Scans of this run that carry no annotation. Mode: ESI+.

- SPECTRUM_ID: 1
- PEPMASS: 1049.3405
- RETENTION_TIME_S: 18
Product m/z  Relative
281.0680  3
362.0957  24
363.0984  2
365.1045  100
366.1077  14
367.1097  3
533.1548  7
533.6551  3

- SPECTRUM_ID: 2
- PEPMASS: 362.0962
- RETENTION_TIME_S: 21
Product m/z  Relative
127.0373  10
142.9998  6
145.0491  6
158.9947  6
161.0248  7
182.0320  23
185.0400  24
191.0384  18
200.0407  9
203.0504  100
219.0153  6
261.0264  34
272.0657  8
347.0962  8

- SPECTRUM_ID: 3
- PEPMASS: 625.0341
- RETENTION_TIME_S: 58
Product m/z  Relative
393.9705  3
455.9870  2
475.9943  2
477.9893  4
540.0055  12
558.0168  4
622.0291  100
623.0321  18

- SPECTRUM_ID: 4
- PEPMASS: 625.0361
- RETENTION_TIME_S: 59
Product m/z  Relative
393.9690  2
455.9868  2
475.9930  2
477.9880  4
540.0053  11
558.0172  4
622.0288  100
623.0300  16

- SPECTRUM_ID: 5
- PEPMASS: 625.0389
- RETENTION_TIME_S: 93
Product m/z  Relative
393.9700  2
455.9869  2
475.9926  3
477.9885  5
540.0053  11
558.0173  3
622.0285  100
623.0314  17

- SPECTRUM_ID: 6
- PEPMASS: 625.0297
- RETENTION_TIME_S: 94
Product m/z  Relative
393.9680  3
455.9854  2
475.9925  3
477.9886  4
540.0056  12
558.0154  4
622.0287  100
623.0301  19

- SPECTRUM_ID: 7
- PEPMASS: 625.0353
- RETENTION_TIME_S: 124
Product m/z  Relative
393.9691  3
455.9863  3
475.9930  3
477.9883  4
540.0055  11
558.0169  4
622.0289  100
623.0315  17

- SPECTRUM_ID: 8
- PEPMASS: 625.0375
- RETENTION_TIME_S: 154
Product m/z  Relative
393.9695  2
455.9871  2
475.9929  3
477.9879  4
540.0049  11
558.0159  3
622.0286  100
623.0311  19

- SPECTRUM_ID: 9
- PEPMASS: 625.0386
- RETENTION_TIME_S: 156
Product m/z  Relative
393.9698  2
455.9857  2
475.9930  2
477.9884  4
540.0052  11
558.0156  4
622.0291  100
623.0316  19

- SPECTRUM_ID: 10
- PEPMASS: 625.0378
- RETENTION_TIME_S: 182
Product m/z  Relative
393.9705  3
455.9854  2
475.9940  3
477.9880  4
540.0057  12
558.0173  4
622.0287  100
623.0321  18

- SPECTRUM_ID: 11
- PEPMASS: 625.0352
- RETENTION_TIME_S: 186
Product m/z  Relative
393.9690  2
455.9851  2
475.9920  3
477.9896  4
540.0052  11
558.0166  4
622.0286  100
623.0312  19

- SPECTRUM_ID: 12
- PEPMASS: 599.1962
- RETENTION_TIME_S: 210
Product m/z  Relative
455.1549  10
461.1168  4
537.1930  13
538.1979  5
540.1749  5
599.1960  100

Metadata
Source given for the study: food metagenome
Instrument: maXis
Extract: ethanol
Method: C18 RP-UHPLC maXis positive
Material: ready-to-use supplementary food
Dataset: Peanut powders and RUSF
